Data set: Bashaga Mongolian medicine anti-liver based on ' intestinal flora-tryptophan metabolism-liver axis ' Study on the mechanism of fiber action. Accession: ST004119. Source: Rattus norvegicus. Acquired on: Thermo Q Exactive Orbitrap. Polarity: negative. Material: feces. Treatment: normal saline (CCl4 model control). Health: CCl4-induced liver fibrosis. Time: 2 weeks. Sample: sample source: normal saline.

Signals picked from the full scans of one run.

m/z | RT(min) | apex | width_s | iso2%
497.2766 | 4.00 | 1.8e5 | 13 | -
486.2713 | 4.00 | 1.8e5 | 9 | -
477.2862 | 4.00 | 1.7e5 | 45 | -
379.2490 | 4.00 | 1.7e5 | 24 | -
347.1138 | 4.00 | 1.5e5 | 9 | -
525.3434 | 4.00 | 1.4e5 | 50 | -
491.2642 | 4.00 | 1.4e5 | 22 | -
839.3117 | 4.00 | 1.3e5 | 9 | -
539.2682 | 4.00 | 1.3e5 | 45 | -
541.2840 | 4.00 | 1.1e5 | 37 | -
391.2129 | 4.00 | 8.8e4 | 43 | -
465.2861 | 4.00 | 8.4e4 | 15 | -
539.3586 | 4.00 | 7.8e4 | 35 | -
809.3010 | 4.00 | 7.6e4 | 11 | -
451.2347 | 4.00 | 7.4e4 | 20 | -
514.2845 | 4.04 | 4.5e5 | 7 | -
599.2500 | 4.04 | 4.2e5 | 9 | -
419.2439 | 4.04 | 2.7e5 | 37 | -
611.3449 | 4.04 | 2.7e5 | 13 | -
449.2544 | 4.04 | 2.3e5 | 13 | -
435.2747 | 4.04 | 2.1e5 | 11 | -
445.3286 | 4.04 | 1.9e5 | 7 | -
373.2232 | 4.04 | 1.5e5 | 15 | -
379.1765 | 4.04 | 1.4e5 | 13 | -
251.1288 | 4.04 | 1.3e5 | 26 | -
465.2493 | 4.04 | 1.2e5 | 30 | -
309.1708 | 4.04 | 1.2e5 | 17 | -
401.2334 | 4.04 | 1.1e5 | 13 | -
421.2261 | 4.04 | 1.0e5 | 15 | -
481.2808 | 4.04 | 9.6e4 | 26 | -
795.3235 | 4.04 | 9.2e4 | 11 | -
236.0722 | 4.04 | 8.7e4 | 33 | -
307.1553 | 4.04 | 7.0e4 | 20 | -
435.2384 | 4.04 | 6.7e4 | 20 | -
425.2548 | 4.04 | 6.7e4 | 37 | -
535.3282 | 4.08 | 3.7e5 | 22 | -
555.2994 | 4.08 | 3.1e5 | 24 | -
347.1510 | 4.08 | 2.7e5 | 15 | -
473.3272 | 4.08 | 2.6e5 | 9 | -
551.3593 | 4.08 | 2.4e5 | 22 | -
403.2492 | 4.08 | 2.1e5 | 54 | -
491.3016 | 4.08 | 2.1e5 | 48 | -
641.2233 | 4.08 | 2.0e5 | 11 | -
467.2318 | 4.08 | 1.8e5 | 9 | -
433.2591 | 4.08 | 1.5e5 | 30 | -
486.2249 | 4.08 | 8.2e4 | 11 | -
416.1825 | 4.08 | 7.8e4 | 41 | -
217.1440 | 4.08 | 6.5e4 | 9 | -
315.6288 | 4.08 | 5.6e4 | 15 | -
425.3024 | 4.11 | 4.9e5 | 11 | -
279.1602 | 4.11 | 4.2e5 | 7 | -
523.3277 | 4.11 | 3.3e5 | 13 | -
569.2395 | 4.11 | 2.8e5 | 9 | -
473.0725 | 4.11 | 2.2e5 | 9 | -
193.0898 | 4.11 | 2.1e5 | 9 | -
537.1768 | 4.11 | 1.9e5 | 9 | -
449.2907 | 4.11 | 1.3e5 | 13 | -
595.1823 | 4.11 | 1.1e5 | 9 | -
501.2855 | 4.11 | 7.8e4 | 15 | -
569.3693 | 4.11 | 7.2e4 | 24 | -
447.2753 | 4.11 | 6.7e4 | 24 | -
467.2115 | 4.11 | 5.3e4 | 15 | -
517.0987 | 4.15 | 5.1e5 | 9 | -
429.3334 | 4.15 | 4.7e5 | 7 | -
503.3381 | 4.15 | 4.7e5 | 11 | -
361.2862 | 4.15 | 3.4e5 | 9 | -
813.4636 | 4.15 | 3.1e5 | 9 | -
767.4573 | 4.15 | 2.2e5 | 9 | -
395.2441 | 4.15 | 2.0e5 | 41 | -
553.3391 | 4.15 | 1.9e5 | 11 | -
443.2574 | 4.15 | 1.5e5 | 11 | -
554.3232 | 4.15 | 1.3e5 | 9 | -
837.2971 | 4.15 | 9.8e4 | 9 | -
793.3045 | 4.15 | 8.9e4 | 9 | -
371.1535 | 4.15 | 8.9e4 | 30 | -
283.1915 | 4.15 | 6.3e4 | 13 | -
333.1374 | 4.15 | 5.9e4 | 11 | -
142.8674 | 4.15 | 4.5e4 | 13 | -
353.2334 | 4.19 | 5.3e5 | 43 | -
355.2492 | 4.19 | 3.3e5 | 13 | -
316.1168 | 4.19 | 2.8e5 | 17 | -
181.1226 | 4.19 | 1.2e5 | 13 | -
277.1082 | 4.19 | 1.1e5 | 13 | -
226.8236 | 4.19 | 1.1e5 | 82 | -
853.3278 | 4.19 | 1.0e5 | 11 | -
525.1403 | 4.19 | 8.6e4 | 9 | -
249.8487 | 4.19 | 7.4e4 | 11 | -
523.3635 | 4.19 | 6.3e4 | 28 | -
218.8758 | 4.19 | 4.6e4 | 13 | -
269.0456 | 4.22 | 4.0e5 | 7 | -
347.1865 | 4.22 | 3.4e5 | 9 | -
503.2322 | 4.22 | 3.4e5 | 9 | -
473.2560 | 4.22 | 1.4e5 | 17 | -
324.1328 | 4.22 | 7.2e4 | 24 | -
177.0548 | 4.26 | 5.1e5 | 6 | -
493.3173 | 4.26 | 1.8e5 | 61 | -
193.8148 | 4.26 | 1.8e5 | 28 | -
397.2221 | 4.26 | 1.7e5 | 13 | -
357.2647 | 4.26 | 1.7e5 | 15 | -
807.2863 | 4.26 | 1.0e5 | 11 | -
473.2756 | 4.26 | 8.5e4 | 24 | -
335.1866 | 4.26 | 6.5e4 | 17 | -
198.8077 | 4.26 | 6.5e4 | 59 | -
278.6064 | 4.26 | 6.3e4 | 24 | -
465.3051 | 4.26 | 5.5e4 | 9 | -
463.2703 | 4.26 | 4.5e4 | 22 | -
293.1066 | 4.29 | 5.1e5 | 13 | -
401.9286 | 4.29 | 4.9e5 | 9 | -
403.9256 | 4.29 | 3.8e5 | 9 | -
183.1382 | 4.29 | 3.7e5 | 9 | -
517.3175 | 4.29 | 3.1e5 | 17 | -
521.3111 | 4.29 | 2.2e5 | 20 | -
519.3333 | 4.29 | 2.1e5 | 15 | -
505.3175 | 4.29 | 1.9e5 | 24 | -
549.3439 | 4.29 | 1.5e5 | 13 | -
445.1142 | 4.29 | 1.4e5 | 9 | -
414.2322 | 4.29 | 1.4e5 | 28 | -
331.2128 | 4.29 | 1.4e5 | 11 | -
507.3328 | 4.29 | 1.3e5 | 48 | -
357.2283 | 4.29 | 1.2e5 | 24 | -
237.1126 | 4.29 | 1.2e5 | 13 | -
489.2861 | 4.29 | 1.2e5 | 54 | -
433.2227 | 4.29 | 8.7e4 | 15 | -
531.2985 | 4.29 | 8.2e4 | 28 | -
361.1662 | 4.29 | 7.6e4 | 19 | -
549.3071 | 4.29 | 4.8e4 | 26 | -
553.2108 | 4.33 | 4.5e5 | 9 | -
475.2682 | 4.33 | 4.3e5 | 11 | -
323.1861 | 4.33 | 4.2e5 | 11 | -
327.1238 | 4.33 | 4.1e5 | 9 | -
371.2439 | 4.33 | 4.0e5 | 45 | -
357.1344 | 4.33 | 3.4e5 | 9 | -
627.2447 | 4.33 | 2.7e5 | 9 | -
435.2871 | 4.33 | 2.3e5 | 9 | -
361.2020 | 4.33 | 2.1e5 | 11 | -
409.2865 | 4.33 | 2.0e5 | 22 | -
345.1366 | 4.33 | 2.0e5 | 13 | -
293.1395 | 4.33 | 1.9e5 | 9 | -
542.3159 | 4.33 | 1.5e5 | 15 | -
523.2734 | 4.33 | 1.3e5 | 9 | -
349.1681 | 4.33 | 8.5e4 | 28 | -
180.8988 | 4.33 | 6.8e4 | 13 | -
313.2021 | 4.33 | 6.4e4 | 24 | -
501.3223 | 4.37 | 3.9e5 | 11 | -
611.2125 | 4.37 | 3.4e5 | 11 | 84
525.2888 | 4.37 | 9.9e4 | 13 | -
533.3120 | 4.37 | 9.2e4 | 50 | -
529.2838 | 4.37 | 8.9e4 | 30 | -
447.3115 | 4.37 | 8.2e4 | 13 | -
524.3308 | 4.37 | 5.6e4 | 30 | -
417.2289 | 4.37 | 4.3e4 | 22 | -
145.9296 | 4.37 | 4.3e4 | 35 | -
503.3019 | 4.40 | 3.0e5 | 13 | -
565.2477 | 4.40 | 2.8e5 | 11 | -
403.2701 | 4.40 | 2.3e5 | 11 | -
335.2227 | 4.40 | 1.3e5 | 19 | -
239.1286 | 4.40 | 6.2e4 | 28 | -
500.2981 | 4.44 | 2.9e5 | 9 | -
459.0933 | 4.44 | 2.4e5 | 9 | -
627.2075 | 4.44 | 2.1e5 | 9 | -
459.2753 | 4.44 | 1.5e5 | 15 | -
793.3028 | 4.44 | 1.4e5 | 13 | -
413.2003 | 4.44 | 1.1e5 | 13 | -
547.2949 | 4.44 | 1.1e5 | 9 | -
467.2108 | 4.44 | 9.6e4 | 13 | -
851.3123 | 4.44 | 8.3e4 | 9 | -
505.2810 | 4.44 | 7.4e4 | 39 | -
617.2979 | 4.44 | 7.3e4 | 9 | -
437.3022 | 4.44 | 6.5e4 | 11 | -
441.1950 | 4.44 | 5.9e4 | 35 | -
669.2598 | 4.44 | 5.4e4 | 9 | -
346.0595 | 4.47 | 4.4e5 | 9 | -
211.1333 | 4.47 | 3.9e5 | 9 | -
167.1431 | 4.47 | 3.1e5 | 6 | -
369.0908 | 4.47 | 3.1e5 | 6 | -
453.2626 | 4.47 | 2.7e5 | 28 | -
354.0093 | 4.47 | 2.6e5 | 9 | -
597.2338 | 4.47 | 2.5e5 | 9 | -
675.3063 | 4.47 | 2.5e5 | 11 | -
565.2832 | 4.47 | 2.4e5 | 17 | -
319.0405 | 4.47 | 1.7e5 | 9 | -
861.2445 | 4.47 | 1.7e5 | 9 | -
644.1973 | 4.47 | 1.3e5 | 9 | -
313.0970 | 4.47 | 1.3e5 | 6 | -
321.1709 | 4.47 | 1.1e5 | 43 | -
419.2802 | 4.47 | 1.0e5 | 33 | -
453.2349 | 4.47 | 1.0e5 | 13 | -
511.2730 | 4.47 | 1.0e5 | 15 | -
406.1901 | 4.47 | 9.0e4 | 6 | -
685.2529 | 4.47 | 8.5e4 | 11 | -
359.2804 | 4.51 | 4.3e5 | 13 | -
201.8013 | 4.51 | 2.7e5 | 268 | -
473.2911 | 4.51 | 2.6e5 | 11 | -
581.2030 | 4.51 | 2.2e5 | 11 | -
526.2481 | 4.51 | 1.7e5 | 9 | -
399.2372 | 4.51 | 1.5e5 | 22 | -
439.1797 | 4.51 | 9.8e4 | 46 | -
482.2869 | 4.51 | 7.3e4 | 9 | -
252.7775 | 4.51 | 5.6e4 | 13 | -
283.1914 | 4.51 | 5.0e4 | 15 | -
539.3046 | 4.55 | 3.8e5 | 35 | -
221.0814 | 4.55 | 3.1e5 | 13 | -
299.1863 | 4.55 | 3.0e5 | 11 | -
543.3120 | 4.55 | 2.6e5 | 9 | -
379.2129 | 4.55 | 2.1e5 | 15 | -
791.2918 | 4.55 | 1.9e5 | 9 | -
537.2532 | 4.55 | 1.0e5 | 24 | -
821.3015 | 4.55 | 1.0e5 | 7 | -
355.2127 | 4.55 | 9.5e4 | 69 | -
509.3482 | 4.55 | 9.0e4 | 48 | -
177.0913 | 4.55 | 8.5e4 | 19 | -
371.2913 | 4.55 | 8.0e4 | 9 | -
375.2177 | 4.55 | 6.7e4 | 15 | -
475.2909 | 4.55 | 5.7e4 | 22 | -
316.7389 | 4.55 | 5.1e4 | 24 | -
345.1708 | 4.55 | 4.8e4 | 9 | -
585.3093 | 4.55 | 4.7e4 | 35 | -
427.2696 | 4.55 | 4.3e4 | 24 | -
365.2333 | 4.58 | 4.8e5 | 9 | -
126.9038 | 4.58 | 3.4e5 | 69 | -
551.3040 | 4.58 | 3.1e5 | 15 | -
524.3050 | 4.58 | 3.0e5 | 9 | -
397.1684 | 4.58 | 1.5e5 | 35 | -
226.8008 | 4.58 | 1.5e5 | 93 | -
401.2000 | 4.58 | 1.4e5 | 11 | -
394.2445 | 4.58 | 1.4e5 | 17 | -
369.1376 | 4.58 | 1.3e5 | 9 | -
535.2735 | 4.58 | 1.3e5 | 9 | -
188.1108 | 4.58 | 9.0e4 | 11 | -
281.7937 | 4.58 | 5.8e4 | 65 | -
362.7145 | 4.58 | 3.6e4 | 30 | -
553.2104 | 4.62 | 4.9e5 | 9 | -
475.2679 | 4.62 | 4.6e5 | 9 | -
485.2911 | 4.62 | 3.0e5 | 9 | -
855.4737 | 4.62 | 2.5e5 | 13 | -
224.8030 | 4.62 | 2.1e5 | 82 | -
286.6221 | 4.62 | 1.2e5 | 17 | -
570.2008 | 4.62 | 1.1e5 | 9 | -
443.2563 | 4.62 | 1.1e5 | 6 | -
231.1597 | 4.62 | 1.1e5 | 11 | -
280.6218 | 4.62 | 1.0e5 | 15 | -
559.3486 | 4.62 | 7.6e4 | 28 | -
872.4634 | 4.62 | 6.6e4 | 9 | -
111.0187 | 4.62 | 5.1e4 | 82 | -
487.2703 | 4.62 | 4.4e4 | 15 | -
326.2055 | 4.62 | 3.9e4 | 24 | -
517.3171 | 4.65 | 2.7e5 | 11 | -
569.3153 | 4.65 | 2.2e5 | 22 | -
377.2333 | 4.65 | 1.9e5 | 63 | -
415.2335 | 4.65 | 1.2e5 | 13 | -
293.1394 | 4.65 | 1.1e5 | 9 | -
567.2237 | 4.65 | 8.3e4 | 15 | -
385.1684 | 4.65 | 7.7e4 | 35 | -
417.2646 | 4.65 | 7.0e4 | 39 | -
515.3222 | 4.65 | 5.7e4 | 22 | -
356.0473 | 4.65 | 5.0e4 | 17 | -
229.1805 | 4.65 | 4.6e4 | 28 | -
521.3482 | 4.69 | 4.7e5 | 11 | -
795.4531 | 4.69 | 4.2e5 | 9 | -
253.1443 | 4.69 | 4.0e5 | 33 | -
337.2020 | 4.69 | 2.1e5 | 9 | -
440.2111 | 4.69 | 1.5e5 | 9 | -
349.2383 | 4.69 | 1.4e5 | 9 | -
453.2635 | 4.69 | 1.4e5 | 15 | -
301.1656 | 4.69 | 1.2e5 | 11 | -
439.2522 | 4.69 | 1.0e5 | 13 | -
466.3010 | 4.69 | 9.5e4 | 9 | -
552.3074 | 4.69 | 5.3e4 | 13 | -
477.3222 | 4.73 | 3.2e5 | 37 | -
285.2070 | 4.73 | 2.3e5 | 9 | -
225.9261 | 4.73 | 1.8e5 | 84 | -
257.1757 | 4.73 | 1.4e5 | 9 | -
331.1554 | 4.73 | 1.4e5 | 9 | -
323.1532 | 4.73 | 1.4e5 | 9 | -
540.3064 | 4.73 | 1.2e5 | 24 | -
405.1927 | 4.73 | 1.0e5 | 13 | -
221.8420 | 4.73 | 8.5e4 | 20 | -
566.3336 | 4.73 | 6.3e4 | 9 | -
371.2076 | 4.73 | 5.9e4 | 24 | -
335.1865 | 4.73 | 4.9e4 | 13 | -
506.3203 | 4.73 | 4.3e4 | 26 | -
339.2175 | 4.73 | 4.2e4 | 17 | -
248.9216 | 4.73 | 3.6e4 | 39 | -
399.1846 | 4.76 | 4.0e5 | 13 | -
351.2176 | 4.76 | 3.6e5 | 20 | -
209.9484 | 4.76 | 2.9e5 | 54 | -
720.3572 | 4.76 | 1.5e5 | 9 | -
241.1442 | 4.76 | 1.1e5 | 17 | -
498.2503 | 4.76 | 1.0e5 | 13 | -
219.8449 | 4.76 | 8.8e4 | 41 | -
263.1290 | 4.76 | 8.6e4 | 7 | -
251.8458 | 4.76 | 5.6e4 | 37 | -
259.8161 | 4.76 | 5.4e4 | 28 | -
303.1090 | 4.76 | 5.1e4 | 9 | -
433.2959 | 4.76 | 4.7e4 | 17 | -
643.2389 | 4.76 | 4.6e4 | 9 | -
244.8965 | 4.76 | 4.3e4 | 48 | -
555.2627 | 4.76 | 3.0e4 | 24 | -
225.0553 | 4.80 | 2.5e5 | 9 | -
502.3258 | 4.80 | 1.8e5 | 9 | -
491.3382 | 4.80 | 1.4e5 | 58 | -
307.1188 | 4.80 | 1.1e5 | 9 | -
385.2384 | 4.80 | 1.1e5 | 11 | -
291.1239 | 4.80 | 1.0e5 | 7 | -
479.3383 | 4.80 | 1.0e5 | 63 | -
471.2758 | 4.80 | 9.8e4 | 11 | -
205.8391 | 4.80 | 8.2e4 | 20 | -
249.8486 | 4.80 | 7.9e4 | 30 | -
443.2805 | 4.80 | 5.7e4 | 45 | -
395.2077 | 4.80 | 5.0e4 | 9 | -
545.3122 | 4.80 | 4.0e4 | 13 | -
579.2631 | 4.84 | 4.8e5 | 9 | -
471.2423 | 4.84 | 2.7e5 | 15 | -
485.3274 | 4.84 | 2.6e5 | 11 | -
765.4427 | 4.84 | 2.2e5 | 7 | -
396.2157 | 4.84 | 2.0e5 | 9 | -
449.1851 | 4.84 | 1.9e5 | 9 | -
306.8156 | 4.84 | 1.6e5 | 54 | -
497.3487 | 4.84 | 1.0e5 | 48 | -
315.1090 | 4.84 | 1.0e5 | 30 | -
529.3199 | 4.84 | 1.0e5 | 11 | -
357.2284 | 4.84 | 7.0e4 | 13 | -
529.2838 | 4.84 | 5.7e4 | 22 | -
557.3692 | 4.84 | 4.4e4 | 13 | -
122.0234 | 4.84 | 4.2e4 | 11 | -
232.8583 | 4.84 | 4.1e4 | 30 | -
144.9222 | 4.84 | 3.5e4 | 15 | -
385.2056 | 4.87 | 3.4e5 | 15 | -
543.3117 | 4.87 | 3.2e5 | 9 | -
504.3419 | 4.87 | 2.6e5 | 20 | -
327.1814 | 4.87 | 1.9e5 | 11 | -
279.7965 | 4.87 | 1.9e5 | 78 | -
267.1275 | 4.87 | 1.7e5 | 6 | -
499.3070 | 4.87 | 1.4e5 | 9 | -
469.2264 | 4.87 | 1.4e5 | 13 | -
221.1179 | 4.87 | 1.3e5 | 6 | -
469.2630 | 4.87 | 1.3e5 | 6 | -
378.2035 | 4.87 | 1.1e5 | 13 | -
395.1535 | 4.87 | 1.0e5 | 6 | -
227.1286 | 4.87 | 1.0e5 | 11 | -
611.3445 | 4.87 | 8.0e4 | 20 | -
516.2912 | 4.87 | 7.3e4 | 9 | -
431.2648 | 4.87 | 4.8e4 | 11 | -
435.2050 | 4.87 | 4.3e4 | 11 | -
409.2598 | 4.87 | 3.7e4 | 20 | -
210.9494 | 4.87 | 3.5e4 | 30 | -
421.3072 | 4.91 | 3.4e5 | 7 | -
387.2542 | 4.91 | 3.1e5 | 9 | -
433.2595 | 4.91 | 2.7e5 | 9 | -
292.6223 | 4.91 | 9.9e4 | 22 | -
619.2566 | 4.91 | 9.7e4 | 15 | -
197.9096 | 4.91 | 6.2e4 | 13 | -
529.3383 | 4.91 | 4.7e4 | 15 | -
435.2389 | 4.91 | 4.4e4 | 15 | -
209.1542 | 4.91 | 3.9e4 | 17 | -
481.2811 | 4.91 | 3.1e4 | 17 | -
475.3066 | 4.94 | 2.7e5 | 56 | -
435.2754 | 4.94 | 2.4e5 | 9 | -
357.1743 | 4.94 | 2.0e5 | 15 | -
591.3186 | 4.94 | 1.8e5 | 9 | -
541.3153 | 4.94 | 1.2e5 | 17 | -
535.2372 | 4.94 | 1.1e5 | 7 | -
289.0694 | 4.94 | 1.0e5 | 9 | -
389.2699 | 4.98 | 3.2e5 | 13 | -
251.0923 | 4.98 | 2.6e5 | 11 | -
498.2892 | 4.98 | 2.3e5 | 13 | -
285.1261 | 4.98 | 1.4e5 | 11 | -
440.2110 | 4.98 | 9.6e4 | 9 | -
521.2581 | 4.98 | 8.6e4 | 13 | -
349.2387 | 4.98 | 6.8e4 | 7 | -
127.0137 | 4.98 | 4.1e4 | 20 | -
360.7148 | 4.98 | 3.8e4 | 63 | -
245.9034 | 4.98 | 2.9e4 | 37 | -
515.3017 | 5.02 | 5.0e5 | 9 | -
359.2440 | 5.02 | 4.8e5 | 15 | -
777.3123 | 5.02 | 4.2e5 | 9 | -
243.1599 | 5.02 | 1.9e5 | 9 | -
179.1069 | 5.02 | 1.4e5 | 9 | -
668.4016 | 5.02 | 1.1e5 | 9 | -
533.3482 | 5.02 | 9.4e4 | 22 | -
196.8107 | 5.02 | 5.2e4 | 13 | -
383.2230 | 5.02 | 5.0e4 | 11 | -
144.8645 | 5.02 | 3.5e4 | 24 | -
252.9161 | 5.02 | 3.2e4 | 17 | -
163.0027 | 5.02 | 3.2e4 | 20 | -
399.1845 | 5.05 | 3.7e5 | 11 | -
438.2942 | 5.05 | 1.9e5 | 7 | -
146.9602 | 5.05 | 1.2e5 | 171 | -
491.2787 | 5.05 | 9.1e4 | 33 | -
553.3744 | 5.05 | 6.6e4 | 37 | -
473.2527 | 5.05 | 6.3e4 | 11 | -
541.2830 | 5.05 | 4.5e4 | 15 | -
715.3383 | 5.05 | 4.4e4 | 9 | -
633.2720 | 5.05 | 4.3e4 | 20 | -
551.1945 | 5.05 | 4.2e4 | 15 | -
583.2928 | 5.05 | 3.9e4 | 24 | -
127.8690 | 5.05 | 3.5e4 | 15 | -
423.2754 | 5.05 | 3.4e4 | 17 | -
483.2958 | 5.05 | 3.2e4 | 22 | -
103.9189 | 5.09 | 4.0e5 | 52 | -
